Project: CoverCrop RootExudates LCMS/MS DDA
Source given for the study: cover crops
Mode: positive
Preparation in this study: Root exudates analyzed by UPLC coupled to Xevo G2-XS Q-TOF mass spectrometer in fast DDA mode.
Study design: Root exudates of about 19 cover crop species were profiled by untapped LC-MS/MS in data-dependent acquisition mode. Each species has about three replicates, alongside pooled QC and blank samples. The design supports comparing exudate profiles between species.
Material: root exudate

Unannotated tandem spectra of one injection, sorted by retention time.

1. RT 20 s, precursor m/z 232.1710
73.0262 21
73.0323 14
84.0793 89
84.0861 59
89.0442 10
93.0622 9
94.0595 10
104.1038 11
110.9958 9
111.0888 30
111.0965 100
128.9436 16
140.0056 12
180.1473 16

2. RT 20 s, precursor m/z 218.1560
70.0652 58
70.0699 15
84.0877 9
97.0807 6
108.9642 100
112.0878 9
114.9706 8
115.0908 7
116.0753 17
138.9690 8
138.9776 30
154.9779 6
158.0904 5
182.9714 6

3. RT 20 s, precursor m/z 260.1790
70.0632 18
84.0854 23
84.9575 21
84.9633 38
108.9640 100
111.8951 24
126.9362 52
138.9717 97
142.0807 22
153.9807 62
153.9905 54
156.9532 18
182.9643 88
184.1103 21

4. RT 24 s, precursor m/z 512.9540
237.0737 13
285.0266 100
286.0258 15
351.0549 35
352.9017 13
380.9594 13
383.1635 12
399.0091 48
399.1405 65
400.0001 14
400.0159 19
413.0231 12
420.9759 15
479.5508 22

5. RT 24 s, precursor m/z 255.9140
84.0866 7
84.9603 44
84.9686 8
108.0149 6
124.9473 9
125.0167 11
139.0534 6
140.9174 100
157.0280 10
170.9289 12
206.0786 8
214.9147 7
222.0161 6
233.0208 9

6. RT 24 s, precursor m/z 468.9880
198.9434 28
223.0580 27
239.0283 28
253.0471 25
255.0488 30
315.0155 41
355.1308 65
356.1282 36
385.1699 35
401.1066 30
405.0018 100
406.0000 90
407.9990 23
423.0848 24

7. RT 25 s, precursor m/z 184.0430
71.0714 12
71.0773 8
80.9735 6
86.0968 38
98.9855 97
125.0002 100

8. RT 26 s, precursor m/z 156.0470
56.0515 11
81.0439 14
81.0476 23
82.0559 30
83.0598 66
83.0670 17
84.0640 3
93.0448 100
94.0556 4
95.0614 5
110.0684 30
110.0759 42
112.0880 4

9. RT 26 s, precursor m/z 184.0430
71.0723 5
80.9745 7
86.0965 34
86.1020 12
98.9844 100
104.1066 4
125.0015 97
166.0634 4

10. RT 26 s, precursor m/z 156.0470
56.0510 5
66.0338 4
70.0649 5
81.0421 11
81.0492 5
82.0535 23
82.0601 8
83.0595 84
83.0650 34
84.0676 6
93.0445 86
94.0558 9
95.0643 5
110.0722 100

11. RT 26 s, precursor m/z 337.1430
70.0651 84
70.0709 19
112.0903 27
114.0914 26
114.1007 100
116.0716 46
128.0687 23
130.0961 24
158.0923 43
173.1408 23
175.1212 93
198.1143 51
242.1035 67
257.1620 35

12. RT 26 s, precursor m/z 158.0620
70.0649 100
71.0487 7
71.0679 9
112.0842 17
112.0902 22
113.0891 4
116.0767 8
141.0656 4

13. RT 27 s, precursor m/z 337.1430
70.0642 53
112.0869 47
114.0903 35
114.1025 77
116.0713 51
128.0697 30
130.0974 52
158.0916 50
173.1418 28
175.1199 100
198.1136 61
232.1215 24
242.1040 80
257.1646 53

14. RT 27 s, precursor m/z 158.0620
68.0485 8
68.0525 9
70.0645 100
81.0288 3
85.0748 7
86.0567 3
100.0728 3
112.0873 31
112.0943 23
116.0777 4

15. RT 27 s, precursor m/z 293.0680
86.0602 10
88.0379 3
102.0519 3
104.0706 4
114.0561 12
132.0664 100
160.0627 22

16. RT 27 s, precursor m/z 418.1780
70.0667 9
157.0704 9
158.0925 18
175.1196 100
195.0791 8
196.0757 11
238.0808 15
254.1286 9
255.1111 27
272.1361 70
273.1360 8
289.1623 59
290.1652 10
401.1805 16

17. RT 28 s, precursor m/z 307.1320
70.0681 93
89.0288 28
98.1028 31
112.0904 36
114.0885 29
114.0994 35
114.1048 100
130.0970 49
146.0624 42
155.0940 27
158.0915 25
175.1155 35
212.0924 61
230.1073 34

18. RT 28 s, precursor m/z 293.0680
84.0449 7
86.0619 32
88.0393 7
95.0513 6
102.0556 18
111.0453 5
114.0507 6
114.0563 14
132.0640 100
132.0712 57
148.0418 5
160.0630 20
222.0737 6
233.0970 8

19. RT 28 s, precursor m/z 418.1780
112.0840 10
112.0968 9
127.0688 10
127.0770 15
157.0723 11
158.0905 9
175.1205 100
176.1240 8
238.0786 22
254.1324 10
255.1033 11
272.1372 67
289.1648 52
401.1751 10

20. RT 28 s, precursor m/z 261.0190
72.0841 20
84.0817 30
86.0966 15
87.0326 31
97.0256 18
97.0305 15
110.0612 23
112.0406 54
130.0852 16
136.0426 23
161.0734 20
198.1059 19
198.1176 34
216.1262 100

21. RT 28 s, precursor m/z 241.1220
58.0642 8
70.0633 6
84.0798 42
84.0852 17
98.0959 8
110.0714 47
116.0706 6
128.1073 43
144.1027 15
144.1089 5
168.1016 14
196.0973 100
197.1023 7
213.1603 5

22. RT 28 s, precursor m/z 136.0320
91.0581 4
92.0236 15
119.0354 100
120.0365 4

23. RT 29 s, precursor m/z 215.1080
73.0291 32
84.0798 5
84.0847 4
116.1087 3
169.1338 100
170.1420 5

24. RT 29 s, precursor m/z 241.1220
58.0645 12
70.0640 8
84.0813 55
98.0981 10
100.1158 6
110.0724 35
126.0545 6
128.1075 49
144.0965 6
144.1037 21
168.1027 16
196.0977 100
197.1075 6
213.1602 6

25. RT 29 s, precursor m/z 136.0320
91.0543 9
92.0242 18
94.0411 4
119.0357 100
120.0393 3

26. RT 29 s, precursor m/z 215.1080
73.0290 26
84.0809 5
169.1342 100
170.1409 7

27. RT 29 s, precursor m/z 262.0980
72.0829 24
84.0825 48
97.0300 17
102.0905 13
102.0973 16
112.0415 28
126.0927 18
130.0884 17
143.0569 23
150.0936 33
154.0871 18
198.1150 48
216.1238 100
216.1331 30

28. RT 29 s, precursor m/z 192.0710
105.0726 14
120.0849 9
121.0892 16
121.0981 10
122.0943 18
122.1032 12
130.0646 28
131.0728 100
132.0770 12
132.0842 12
145.0901 10
146.0957 56
147.1002 11
174.0931 36

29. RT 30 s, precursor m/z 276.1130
86.0962 28
87.0333 9
97.0299 17
98.0976 30
112.0399 24
116.1081 13
127.0392 13
128.1075 21
143.0583 12
161.0692 14
164.1082 12
212.1292 50
230.1398 100
231.1418 9

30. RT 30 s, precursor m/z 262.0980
72.0807 19
84.0815 25
97.0277 40
112.0395 29
127.0407 23
130.0535 18
134.0970 14
144.0655 23
150.0935 18
198.1133 21
216.1192 28
216.1291 17
244.1555 100
244.1661 27
